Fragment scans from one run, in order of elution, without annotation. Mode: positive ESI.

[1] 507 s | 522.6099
peak_mz | I(rel)
:-: | :-:
150.094 | 680
195.063 | 651
211.019 | 637
221.146 | 651
225.074 | 651
226.075 | 622
250.183 | 622
254.997 | 637
264.068 | 637
277.203 | 724
281.140 | 724
352.241 | 651
370.874 | 680
386.681 | 738
393.284 | 767
423.229 | 999
519.310 | 955
520.317 | 651

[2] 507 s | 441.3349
peak_mz | I(rel)
:-: | :-:
97.103 | 197
107.048 | 201
109.065 | 437
120.091 | 253
133.063 | 236
153.053 | 326
155.013 | 214
171.106 | 249
181.050 | 999
182.048 | 274
213.149 | 266
239.955 | 197
251.091 | 219
280.123 | 193
373.266 | 253
401.237 | 622
402.235 | 360
439.235 | 201

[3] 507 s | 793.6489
peak_mz | I(rel)
:-: | :-:
122.057 | 215
178.122 | 337
184.072 | 819
192.132 | 241
207.158 | 350
220.161 | 342
220.178 | 272
221.176 | 946
236.160 | 526
250.174 | 938
251.179 | 416
263.205 | 223
266.173 | 999
362.291 | 223
405.347 | 329
406.184 | 219
409.311 | 241
424.226 | 289

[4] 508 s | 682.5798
peak_mz | I(rel)
:-: | :-:
133.104 | 510
169.097 | 543
175.144 | 662
233.181 | 489
250.179 | 999
268.276 | 500
304.228 | 825
305.233 | 782
321.203 | 749
350.216 | 489
351.229 | 619
353.228 | 489
361.263 | 489
393.213 | 489
423.221 | 586
582.474 | 521
652.100 | 521
678.921 | 564

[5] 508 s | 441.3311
peak_mz | I(rel)
:-: | :-:
97.058 | 177
109.063 | 558
109.102 | 289
137.061 | 321
138.932 | 201
151.146 | 169
153.054 | 421
177.085 | 201
181.049 | 999
193.059 | 197
207.119 | 185
213.097 | 209
217.096 | 217
275.271 | 177
353.015 | 177
373.193 | 201
377.235 | 249
401.242 | 393

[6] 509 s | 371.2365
peak_mz | I(rel)
:-: | :-:
110.975 | 999
121.041 | 432
124.990 | 415
135.116 | 364
136.045 | 482
137.097 | 389
147.122 | 398
156.859 | 398
163.049 | 389
175.151 | 398
193.037 | 415
211.065 | 406
263.208 | 559
273.112 | 491
279.125 | 406
283.186 | 372
285.112 | 389
313.772 | 398

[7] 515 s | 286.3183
peak_mz | I(rel)
:-: | :-:
51.972 | 338
85.120 | 281
116.107 | 324
123.163 | 338
129.068 | 295
130.126 | 324
151.073 | 324
157.054 | 345
175.061 | 281
175.112 | 387
185.117 | 366
186.182 | 274
187.102 | 267
188.077 | 317
197.081 | 267
203.174 | 289
267.211 | 281
284.292 | 999

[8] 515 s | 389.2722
peak_mz | I(rel)
:-: | :-:
109.102 | 701
137.055 | 582
142.975 | 641
149.022 | 597
160.124 | 656
193.012 | 671
193.086 | 641
195.030 | 656
200.040 | 656
205.013 | 626
227.108 | 626
227.171 | 641
273.155 | 656
279.114 | 626
283.122 | 597
303.187 | 597
317.197 | 597
387.200 | 999

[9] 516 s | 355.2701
peak_mz | I(rel)
:-: | :-:
109.114 | 387
111.115 | 367
113.079 | 489
121.107 | 999
123.115 | 367
150.089 | 398
151.144 | 326
163.150 | 438
165.124 | 449
178.063 | 826
186.134 | 347
221.013 | 459
234.111 | 550
237.148 | 398
238.849 | 398
270.209 | 489
283.209 | 459
292.179 | 520

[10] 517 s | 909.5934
peak_mz | I(rel)
:-: | :-:
319.221 | 325
327.225 | 398
360.294 | 284
430.901 | 439
478.276 | 300
481.240 | 292
501.302 | 325
525.183 | 333
547.316 | 292
560.859 | 300
602.338 | 300
603.472 | 398
634.236 | 341
665.344 | 300
845.498 | 300
907.440 | 495
907.709 | 317
909.589 | 999

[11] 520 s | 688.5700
peak_mz | I(rel)
:-: | :-:
157.114 | 999
175.133 | 599
185.206 | 599
186.115 | 599
277.153 | 706
297.203 | 613
332.294 | 759
335.140 | 839
361.210 | 599
403.193 | 613
403.330 | 879
415.856 | 586
425.235 | 799
431.889 | 586
500.483 | 653
534.950 | 639
629.437 | 746
685.448 | 892

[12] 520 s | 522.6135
peak_mz | I(rel)
:-: | :-:
108.057 | 551
121.100 | 551
124.042 | 631
125.026 | 597
125.055 | 494
195.099 | 517
228.226 | 528
238.078 | 494
251.139 | 609
264.128 | 999
279.188 | 494
289.213 | 551
335.246 | 517
361.278 | 574
364.143 | 563
435.333 | 574
503.409 | 597
520.331 | 505

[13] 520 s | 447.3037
peak_mz | I(rel)
:-: | :-:
120.971 | 562
159.071 | 549
214.120 | 574
223.173 | 574
233.162 | 562
247.164 | 562
260.127 | 574
261.107 | 599
273.175 | 549
281.177 | 687
290.182 | 574
292.125 | 537
359.245 | 537
408.474 | 549
428.331 | 624
429.271 | 999
444.341 | 537
445.319 | 887

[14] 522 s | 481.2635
peak_mz | I(rel)
:-: | :-:
108.096 | 463
123.114 | 694
131.080 | 463
160.081 | 473
181.160 | 473
219.100 | 568
249.164 | 505
254.287 | 515
255.291 | 473
259.168 | 547
259.220 | 463
263.131 | 494
276.078 | 536
325.084 | 463
333.174 | 557
379.959 | 599
425.186 | 484
479.281 | 999

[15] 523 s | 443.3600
peak_mz | I(rel)
:-: | :-:
110.107 | 210
116.056 | 197
123.045 | 189
123.080 | 193
154.941 | 193
185.033 | 185
210.026 | 193
211.149 | 210
240.035 | 197
262.186 | 210
337.747 | 185
349.263 | 210
368.231 | 193
397.111 | 214
401.246 | 235
403.246 | 189
441.357 | 764
443.356 | 999

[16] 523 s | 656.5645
peak_mz | I(rel)
:-: | :-:
145.050 | 419
169.162 | 180
217.210 | 173
260.198 | 187
278.211 | 999
346.690 | 158
354.329 | 228
358.665 | 158
367.136 | 158
470.294 | 187
483.305 | 209
516.476 | 206
518.499 | 187
538.239 | 158
595.230 | 162
614.446 | 169
649.512 | 198
654.440 | 162

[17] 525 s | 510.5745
peak_mz | I(rel)
:-: | :-:
104.107 | 370
115.078 | 265
124.046 | 269
169.092 | 219
254.282 | 739
256.264 | 324
258.281 | 420
270.315 | 233
282.318 | 999
286.152 | 223
286.308 | 493
313.685 | 219
385.235 | 219
478.330 | 214
483.086 | 251
492.552 | 579
493.552 | 260
508.334 | 319

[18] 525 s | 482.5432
peak_mz | I(rel)
:-: | :-:
97.925 | 376
104.108 | 640
123.084 | 359
175.139 | 410
184.080 | 384
235.126 | 401
251.233 | 359
254.287 | 999
255.319 | 427
257.122 | 597
258.283 | 683
323.224 | 376
384.723 | 435
423.371 | 376
442.318 | 401
447.275 | 384
465.535 | 589
480.511 | 691

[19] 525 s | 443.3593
peak_mz | I(rel)
:-: | :-:
96.084 | 216
109.100 | 244
111.080 | 261
123.082 | 228
147.042 | 222
167.045 | 311
214.036 | 255
221.123 | 266
242.050 | 216
272.219 | 266
277.141 | 278
323.690 | 244
333.274 | 239
335.312 | 228
378.400 | 416
387.290 | 294
404.314 | 355
441.349 | 999

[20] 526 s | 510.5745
peak_mz | I(rel)
:-: | :-:
104.107 | 497
114.055 | 239
189.141 | 330
203.106 | 253
240.266 | 339
254.282 | 860
258.278 | 492
282.313 | 999
283.312 | 344
286.306 | 272
293.177 | 249
323.113 | 291
492.552 | 660
493.553 | 334
507.320 | 282
507.397 | 316
508.338 | 258
508.561 | 316

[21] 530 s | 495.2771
peak_mz | I(rel)
:-: | :-:
146.102 | 682
151.112 | 888
154.129 | 888
156.141 | 713
159.111 | 650
195.097 | 682
256.267 | 999
276.160 | 682
289.213 | 634
301.178 | 650
313.268 | 634
373.315 | 650
382.722 | 824
385.245 | 745
457.301 | 777
492.346 | 666
492.413 | 793
493.268 | 888

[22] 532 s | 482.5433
peak_mz | I(rel)
:-: | :-:
165.050 | 166
219.065 | 160
220.932 | 226
225.075 | 163
226.257 | 256
243.234 | 999
244.234 | 220
254.282 | 503
255.286 | 210
258.281 | 220
259.288 | 270
282.315 | 177
311.303 | 157
406.313 | 173
464.520 | 653
465.520 | 370
480.290 | 157
480.532 | 233

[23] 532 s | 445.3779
peak_mz | I(rel)
:-: | :-:
107.051 | 430
107.962 | 459
107.978 | 500
131.007 | 459
133.987 | 489
193.164 | 439
204.120 | 439
217.078 | 459
233.229 | 480
286.172 | 439
291.231 | 459
315.146 | 500
319.211 | 430
344.976 | 449
379.252 | 769
427.270 | 439
442.385 | 480
443.342 | 999

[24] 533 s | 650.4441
peak_mz | I(rel)
:-: | :-:
107.081 | 387
123.040 | 356
154.127 | 449
211.100 | 349
226.948 | 550
252.148 | 410
279.152 | 449
300.153 | 356
334.215 | 372
348.660 | 395
418.295 | 364
434.865 | 364
538.608 | 356
568.418 | 782
590.400 | 999
591.407 | 805
632.495 | 364
648.446 | 627

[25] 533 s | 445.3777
peak_mz | I(rel)
:-: | :-:
107.054 | 429
123.042 | 528
135.079 | 479
137.108 | 380
152.083 | 454
165.956 | 396
226.955 | 405
281.243 | 380
343.196 | 495
359.290 | 495
377.306 | 388
379.258 | 446
403.273 | 371
427.277 | 380
442.384 | 446
443.288 | 388
443.298 | 371
443.338 | 999

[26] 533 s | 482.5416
peak_mz | I(rel)
:-: | :-:
104.107 | 328
138.133 | 209
184.073 | 328
205.079 | 248
209.195 | 266
226.247 | 333
235.134 | 219
236.162 | 209
240.269 | 209
243.283 | 209
254.281 | 999
255.287 | 495
258.279 | 933
259.280 | 281
282.317 | 219
313.198 | 252
399.365 | 262
465.521 | 266

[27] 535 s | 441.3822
peak_mz | I(rel)
:-: | :-:
105.065 | 366
109.066 | 999
135.089 | 391
137.131 | 383
149.127 | 366
163.000 | 375
177.175 | 466
181.047 | 916
181.128 | 442
189.165 | 433
191.177 | 600
195.118 | 416
206.109 | 383
287.235 | 391
309.125 | 366
375.375 | 442
393.389 | 391
439.178 | 442

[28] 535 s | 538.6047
peak_mz | I(rel)
:-: | :-:
111.117 | 248
169.044 | 290
171.090 | 254
177.066 | 248
219.200 | 266
240.130 | 260
258.140 | 266
287.155 | 384
290.256 | 302
300.173 | 272
363.285 | 266
371.210 | 284
474.397 | 260
482.365 | 266
488.797 | 302
511.977 | 260
536.561 | 520
536.598 | 999

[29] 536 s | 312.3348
peak_mz | I(rel)
:-: | :-:
109.114 | 614
109.970 | 514
115.054 | 728
117.070 | 585
133.104 | 600
142.124 | 614
144.086 | 628
153.058 | 528
161.090 | 728
163.147 | 557
175.014 | 999
177.114 | 500
179.802 | 928
209.117 | 557
211.875 | 628
266.148 | 514
271.808 | 713
295.194 | 585

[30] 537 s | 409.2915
peak_mz | I(rel)
:-: | :-:
107.087 | 646
123.042 | 676
165.096 | 793
179.050 | 661
198.966 | 661
211.143 | 735
234.117 | 661
273.027 | 691
283.729 | 661
308.202 | 735
309.766 | 764
311.144 | 720
313.325 | 999
321.134 | 676
353.703 | 676
404.797 | 676
407.213 | 764
407.241 | 764

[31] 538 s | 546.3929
peak_mz | I(rel)
:-: | :-:
131.086 | 504
137.058 | 530
163.143 | 434
165.065 | 443
178.095 | 486
183.064 | 625
185.081 | 617
201.080 | 538
207.066 | 712
225.079 | 617
281.135 | 634
291.149 | 434
349.225 | 434
377.192 | 512
434.258 | 512
437.213 | 782
489.315 | 999
543.396 | 469

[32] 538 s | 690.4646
peak_mz | I(rel)
:-: | :-:
177.090 | 454
226.951 | 681
254.902 | 488
289.176 | 454
291.159 | 545
294.183 | 726
312.189 | 999
324.936 | 465
333.226 | 477
341.237 | 465
367.325 | 636
391.281 | 465
419.239 | 545
421.275 | 465
423.221 | 465
557.081 | 500
620.406 | 704
657.835 | 534

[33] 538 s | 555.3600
peak_mz | I(rel)
:-: | :-:
115.035 | 315
121.072 | 459
123.119 | 308
195.072 | 342
197.080 | 561
199.064 | 322
239.063 | 664
265.104 | 315
281.170 | 349
323.156 | 637
349.194 | 315
367.253 | 322
393.059 | 322
498.373 | 301
515.320 | 315
529.316 | 342
552.367 | 725
553.374 | 999

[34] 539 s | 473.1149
peak_mz | I(rel)
:-: | :-:
116.052 | 919
172.114 | 999
173.121 | 315
178.061 | 193
178.164 | 180
200.941 | 180
214.108 | 193
227.147 | 189
243.180 | 180
267.006 | 210
268.002 | 210
293.176 | 227
317.162 | 210
329.190 | 206
361.197 | 285
407.215 | 197
413.371 | 180
435.317 | 227

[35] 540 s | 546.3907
peak_mz | I(rel)
:-: | :-:
132.989 | 333
183.064 | 710
197.075 | 370
205.044 | 333
207.061 | 385
226.128 | 355
294.804 | 400
335.183 | 333
377.192 | 533
423.246 | 340
432.240 | 355
485.400 | 414
489.313 | 370
490.210 | 466
543.403 | 651
543.445 | 489
544.367 | 999
544.438 | 437

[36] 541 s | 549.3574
peak_mz | I(rel)
:-: | :-:
137.066 | 312
165.056 | 705
183.024 | 294
183.064 | 731
247.088 | 306
259.178 | 306
261.174 | 356
348.299 | 294
376.185 | 406
377.198 | 581
438.230 | 518
488.982 | 337
489.331 | 375
504.547 | 312
546.377 | 937
547.374 | 999
547.412 | 650
547.460 | 937

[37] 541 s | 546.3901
peak_mz | I(rel)
:-: | :-:
56.051 | 416
127.079 | 394
153.056 | 348
155.154 | 424
165.054 | 439
183.069 | 999
193.081 | 356
247.170 | 348
261.163 | 371
377.188 | 500
437.216 | 734
447.372 | 371
483.378 | 492
489.326 | 606
527.406 | 424
543.425 | 371
543.431 | 772
544.360 | 477

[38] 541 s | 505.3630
peak_mz | I(rel)
:-: | :-:
111.010 | 345
158.020 | 370
194.091 | 296
236.095 | 277
240.933 | 296
262.163 | 308
305.187 | 284
391.202 | 419
393.226 | 432
415.394 | 475
421.169 | 345
449.347 | 296
457.405 | 388
485.174 | 284
485.393 | 906
503.281 | 401
503.333 | 999
503.408 | 586

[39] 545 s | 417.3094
peak_mz | I(rel)
:-: | :-:
119.087 | 151
121.103 | 151
169.060 | 138
170.102 | 160
171.064 | 180
175.115 | 154
188.089 | 151
195.097 | 305
231.162 | 151
235.096 | 144
280.204 | 154
298.225 | 141
313.203 | 210
363.283 | 174
373.101 | 144
385.269 | 999
386.280 | 337
396.211 | 144

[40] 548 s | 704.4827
peak_mz | I(rel)
:-: | :-:
50.940 | 251
184.072 | 568
227.955 | 209
260.169 | 226
267.172 | 217
286.215 | 961
287.223 | 297
291.237 | 238
304.230 | 464
305.228 | 644
310.309 | 209
397.463 | 242
445.264 | 999
477.315 | 447
633.420 | 209
701.528 | 347
701.627 | 263
702.489 | 222

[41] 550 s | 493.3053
peak_mz | I(rel)
:-: | :-:
105.070 | 738
109.100 | 815
111.044 | 707
122.950 | 738
135.118 | 753
165.124 | 784
167.140 | 722
180.096 | 799
203.026 | 722
220.937 | 768
257.106 | 676
293.249 | 676
307.214 | 799
389.359 | 738
407.280 | 707
439.263 | 722
491.333 | 999
491.437 | 753

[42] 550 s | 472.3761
peak_mz | I(rel)
:-: | :-:
100.945 | 219
107.049 | 219
116.052 | 255
117.052 | 184
125.056 | 408
135.045 | 646
136.051 | 215
153.055 | 999
171.065 | 368
172.083 | 196
172.114 | 427
317.170 | 188
360.216 | 251
413.817 | 200
415.146 | 208
415.354 | 188
418.218 | 196
433.338 | 184

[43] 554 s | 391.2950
peak_mz | I(rel)
:-: | :-:
121.028 | 48
123.120 | 62
135.116 | 65
149.023 | 999
150.025 | 200
151.028 | 56
166.082 | 57
167.033 | 52
177.170 | 79
219.021 | 65
251.128 | 74
266.211 | 60
291.181 | 56
333.249 | 50
335.188 | 75
356.757 | 55
389.202 | 64
389.249 | 255

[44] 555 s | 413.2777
peak_mz | I(rel)
:-: | :-:
97.105 | 547
109.099 | 747
111.120 | 579
123.077 | 463
123.111 | 599
137.057 | 452
143.086 | 547
149.130 | 463
162.140 | 494
171.007 | 558
177.163 | 652
189.016 | 704
220.942 | 484
242.118 | 473
248.173 | 484
281.221 | 473
301.142 | 999
302.155 | 463

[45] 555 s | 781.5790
peak_mz | I(rel)
:-: | :-:
301.139 | 49
389.913 | 53
391.281 | 999
392.288 | 194
393.293 | 46
394.299 | 53
412.790 | 43
413.266 | 959
413.361 | 45
414.272 | 274
415.271 | 61
488.803 | 49

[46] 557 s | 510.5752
peak_mz | I(rel)
:-: | :-:
175.112 | 148
183.102 | 145
202.173 | 142
240.269 | 198
254.282 | 453
255.288 | 209
258.282 | 334
268.306 | 142
282.316 | 999
283.320 | 192
285.310 | 160
286.310 | 215
480.268 | 157
492.549 | 868
493.554 | 276
494.554 | 241
507.337 | 200
508.549 | 168

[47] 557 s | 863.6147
peak_mz | I(rel)
:-: | :-:
289.179 | 62
362.923 | 71
390.235 | 63
391.282 | 465
392.278 | 137
413.267 | 78
438.503 | 85
472.349 | 125
474.359 | 238
475.354 | 108
477.319 | 105
495.298 | 999
496.304 | 497
497.319 | 93
521.356 | 68
555.415 | 63
861.540 | 98
861.622 | 72

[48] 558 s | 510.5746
peak_mz | I(rel)
:-: | :-:
105.110 | 153
111.118 | 150
167.104 | 266
224.244 | 144
227.235 | 153
236.166 | 251
240.265 | 159
254.285 | 999
255.288 | 205
277.177 | 144
282.314 | 626
286.311 | 196
295.165 | 153
401.349 | 168
492.549 | 617
493.555 | 513
494.571 | 214
508.542 | 153

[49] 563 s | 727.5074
peak_mz | I(rel)
:-: | :-:
137.129 | 650
184.887 | 438
210.120 | 383
215.126 | 376
302.672 | 376
310.306 | 479
338.339 | 581
343.199 | 835
361.213 | 431
362.212 | 657
391.282 | 999
393.284 | 342
394.278 | 342
477.321 | 404
486.348 | 410
724.514 | 554
725.488 | 397
725.507 | 520

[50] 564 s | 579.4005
peak_mz | I(rel)
:-: | :-:
125.057 | 297
153.061 | 262
158.963 | 268
167.120 | 375
179.102 | 274
211.111 | 279
235.142 | 357
256.270 | 327
274.149 | 262
277.084 | 285
315.149 | 279
363.198 | 279
364.147 | 321
467.203 | 297
467.261 | 625
519.359 | 274
577.371 | 999
577.443 | 357

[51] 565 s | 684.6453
peak_mz | I(rel)
:-: | :-:
139.150 | 100
141.096 | 109
142.123 | 131
177.165 | 105
191.180 | 111
226.213 | 242
226.958 | 127
242.923 | 109
281.090 | 109
296.289 | 133
303.303 | 281
304.228 | 174
321.317 | 195
322.312 | 176
338.017 | 113
338.341 | 999
339.338 | 232
477.311 | 154

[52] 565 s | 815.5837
peak_mz | I(rel)
:-: | :-:
185.120 | 179
253.157 | 175
293.194 | 216
321.844 | 233
331.223 | 191
349.247 | 183
352.177 | 175
468.318 | 200
480.503 | 425
480.551 | 183
481.500 | 329
482.528 | 999
483.530 | 370
487.408 | 171
500.220 | 191
746.444 | 171
813.519 | 387
815.576 | 204

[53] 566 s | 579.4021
peak_mz | I(rel)
:-: | :-:
99.082 | 404
125.070 | 304
177.087 | 284
181.155 | 364
185.114 | 324
225.088 | 423
235.105 | 284
238.200 | 284
249.133 | 298
273.178 | 298
301.133 | 298
310.141 | 291
389.346 | 344
463.369 | 337
468.262 | 304
510.241 | 291
576.382 | 291
577.369 | 999

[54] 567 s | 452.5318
peak_mz | I(rel)
:-: | :-:
109.099 | 696
125.058 | 544
125.091 | 506
137.097 | 582
149.094 | 544
161.060 | 746
191.104 | 582
200.855 | 506
207.094 | 569
214.252 | 632
262.145 | 518
284.297 | 999
295.021 | 531
296.335 | 506
317.114 | 569
349.241 | 518
394.858 | 645
435.219 | 518

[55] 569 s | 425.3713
peak_mz | I(rel)
:-: | :-:
115.909 | 714
123.080 | 857
123.115 | 767
137.057 | 714
147.114 | 839
177.103 | 714
179.066 | 767
184.073 | 714
189.102 | 678
225.163 | 999
282.309 | 732
300.915 | 999
301.357 | 767
315.205 | 785
361.243 | 732
373.311 | 785
385.187 | 714
393.153 | 767

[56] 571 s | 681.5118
peak_mz | I(rel)
:-: | :-:
120.966 | 255
164.009 | 602
226.952 | 211
239.094 | 124
279.087 | 128
304.238 | 144
395.754 | 120
477.312 | 273
540.478 | 999
541.472 | 359
542.468 | 144
558.489 | 233
559.498 | 161
638.455 | 453
639.449 | 273
678.425 | 391
678.569 | 146
679.439 | 389

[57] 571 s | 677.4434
peak_mz | I(rel)
:-: | :-:
144.074 | 363
164.007 | 800
191.070 | 363
239.087 | 410
278.218 | 294
279.084 | 584
297.095 | 489
338.340 | 331
534.466 | 316
540.472 | 999
541.476 | 352
558.469 | 294
617.401 | 526
618.398 | 410
638.445 | 736
674.452 | 699
675.435 | 662
675.494 | 305

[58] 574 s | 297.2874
peak_mz | I(rel)
:-: | :-:
91.057 | 660
102.090 | 709
105.070 | 612
107.084 | 548
111.113 | 677
121.092 | 612
122.103 | 612
124.115 | 628
125.090 | 564
129.071 | 580
135.118 | 999
187.107 | 467
210.236 | 500
229.053 | 564
230.136 | 483
236.875 | 451
241.060 | 709
295.273 | 564

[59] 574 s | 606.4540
peak_mz | I(rel)
:-: | :-:
123.080 | 404
159.118 | 342
181.088 | 397
200.967 | 315
205.093 | 356
251.292 | 335
276.157 | 725
322.161 | 999
323.170 | 356
434.299 | 397
434.412 | 322
447.354 | 329
449.322 | 315
526.098 | 335
535.332 | 349
546.453 | 383
576.862 | 370
588.503 | 308

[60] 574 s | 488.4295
peak_mz | I(rel)
:-: | :-:
109.100 | 666
193.158 | 563
245.174 | 574
265.159 | 482
277.171 | 482
315.226 | 471
361.198 | 517
401.325 | 586
403.269 | 505
421.255 | 482
423.226 | 677
429.332 | 540
473.379 | 586
485.273 | 999
485.403 | 528
485.537 | 747
486.397 | 712
486.494 | 735

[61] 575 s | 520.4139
peak_mz | I(rel)
:-: | :-:
117.089 | 192
184.889 | 268
191.108 | 287
239.061 | 204
250.144 | 999
251.143 | 320
257.070 | 215
278.138 | 637
296.145 | 347
344.812 | 219
362.266 | 219
383.154 | 189
388.310 | 189
491.229 | 226
517.342 | 366
517.375 | 226
517.428 | 419
518.350 | 400

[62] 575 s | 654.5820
peak_mz | I(rel)
:-: | :-:
97.062 | 138
191.180 | 138
195.182 | 132
237.034 | 140
239.106 | 132
262.250 | 180
267.269 | 143
280.265 | 146
283.189 | 143
297.208 | 132
300.204 | 154
468.541 | 171
500.475 | 253
518.484 | 999
651.370 | 154
651.892 | 140
652.467 | 160
652.546 | 171

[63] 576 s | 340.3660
peak_mz | I(rel)
:-: | :-:
91.054 | 803
100.077 | 921
114.089 | 921
124.027 | 803
130.065 | 881
133.099 | 745
135.121 | 823
149.130 | 862
163.079 | 881
172.167 | 764
175.104 | 921
189.193 | 862
196.116 | 941
197.081 | 999
209.187 | 960
257.269 | 881
270.308 | 745
298.304 | 745

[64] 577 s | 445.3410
peak_mz | I(rel)
:-: | :-:
98.860 | 771
107.967 | 642
193.081 | 600
210.031 | 685
223.060 | 614
235.123 | 671
237.151 | 685
248.103 | 614
251.128 | 699
333.277 | 671
334.277 | 657
383.342 | 699
413.310 | 999
413.437 | 614
415.316 | 585
417.229 | 585
442.309 | 871
443.321 | 642

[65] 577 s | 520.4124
peak_mz | I(rel)
:-: | :-:
117.059 | 103
163.117 | 114
190.120 | 162
191.104 | 225
209.115 | 136
210.109 | 98
232.126 | 131
250.143 | 999
251.147 | 98
278.139 | 258
280.150 | 100
296.148 | 138
432.274 | 101
457.394 | 98
517.415 | 116
518.354 | 177
518.397 | 129
518.507 | 103

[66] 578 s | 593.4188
peak_mz | I(rel)
:-: | :-:
195.060 | 124
205.164 | 75
211.055 | 187
213.076 | 378
226.952 | 121
288.159 | 85
291.230 | 76
337.088 | 76
422.261 | 103
422.379 | 81
435.270 | 82
479.261 | 269
480.253 | 76
481.271 | 159
531.361 | 90
533.381 | 303
534.380 | 132
591.384 | 999

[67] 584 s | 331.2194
peak_mz | I(rel)
:-: | :-:
88.007 | 122
120.089 | 731
123.045 | 853
123.111 | 219
216.876 | 609
229.105 | 951
240.171 | 707
263.128 | 780
274.144 | 439
302.108 | 926
311.205 | 999
329.190 | 853

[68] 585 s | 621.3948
peak_mz | I(rel)
:-: | :-:
59.048 | 791
156.092 | 848
216.926 | 829
259.165 | 829
265.217 | 999
291.204 | 999
332.228 | 829
336.931 | 829
373.227 | 867
385.187 | 904
454.238 | 810
471.424 | 848
511.546 | 829
530.470 | 867
606.395 | 848
618.482 | 942
618.898 | 810
619.409 | 999

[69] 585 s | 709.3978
peak_mz | I(rel)
:-: | :-:
125.105 | 589
130.099 | 437
158.968 | 419
207.100 | 419
210.115 | 473
239.086 | 392
279.092 | 589
305.205 | 428
313.233 | 428
361.210 | 410
466.535 | 767
506.383 | 482
531.471 | 392
562.280 | 401
625.381 | 401
706.489 | 999
706.521 | 464
707.438 | 624

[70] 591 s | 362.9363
peak_mz | I(rel)
:-: | :-:
90.972 | 298
158.965 | 999
193.079 | 269
226.952 | 736
230.155 | 280
251.129 | 269
252.880 | 292
257.135 | 269
291.228 | 298
295.188 | 298
296.205 | 327
303.163 | 269
305.266 | 292
337.287 | 327
348.215 | 298
361.164 | 403
361.227 | 683
361.268 | 678

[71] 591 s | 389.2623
peak_mz | I(rel)
:-: | :-:
123.045 | 495
134.098 | 333
150.026 | 418
166.093 | 367
221.997 | 341
223.090 | 341
251.123 | 384
261.108 | 384
277.128 | 435
295.186 | 401
304.236 | 333
317.202 | 341
330.276 | 350
331.149 | 393
333.202 | 341
341.195 | 367
387.235 | 999
387.301 | 367

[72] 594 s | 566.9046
peak_mz | I(rel)
:-: | :-:
97.101 | 156
111.116 | 121
137.099 | 135
158.964 | 294
165.168 | 132
184.885 | 137
226.950 | 999
252.060 | 148
282.317 | 126
283.318 | 132
363.279 | 126
475.132 | 132
519.546 | 126
520.580 | 241
520.620 | 176
521.592 | 285
563.363 | 159
564.367 | 255

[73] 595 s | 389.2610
peak_mz | I(rel)
:-: | :-:
107.970 | 808
121.105 | 650
149.025 | 682
184.887 | 618
191.070 | 967
195.097 | 745
248.248 | 650
287.136 | 666
289.095 | 602
303.115 | 618
331.144 | 650
331.227 | 872
341.191 | 618
371.357 | 761
373.281 | 935
379.168 | 618
387.239 | 999
387.283 | 682

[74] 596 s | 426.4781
peak_mz | I(rel)
:-: | :-:
109.100 | 337
116.839 | 305
122.108 | 266
135.000 | 337
171.103 | 266
173.103 | 298
198.219 | 363
226.255 | 454
227.121 | 285
230.251 | 363
254.289 | 448
255.290 | 324
279.165 | 285
357.156 | 324
361.236 | 279
408.233 | 337
408.463 | 415
426.472 | 999

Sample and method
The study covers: Acropora, Porites
Mass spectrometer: maXis
Preparation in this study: Tissue discs extracted in 70% methanol/30% water; Bruker maXis qTOF, water-acetonitrile gradient with 0.1% formic acid, 0.5 ml/min, positive mode data-dependent MS/MS.
Setting: Flint island
Method: maXis qTOF positive mode
Extract: 70% methanol
Transect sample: A
Material: coral or algae tissue disc
Dataset: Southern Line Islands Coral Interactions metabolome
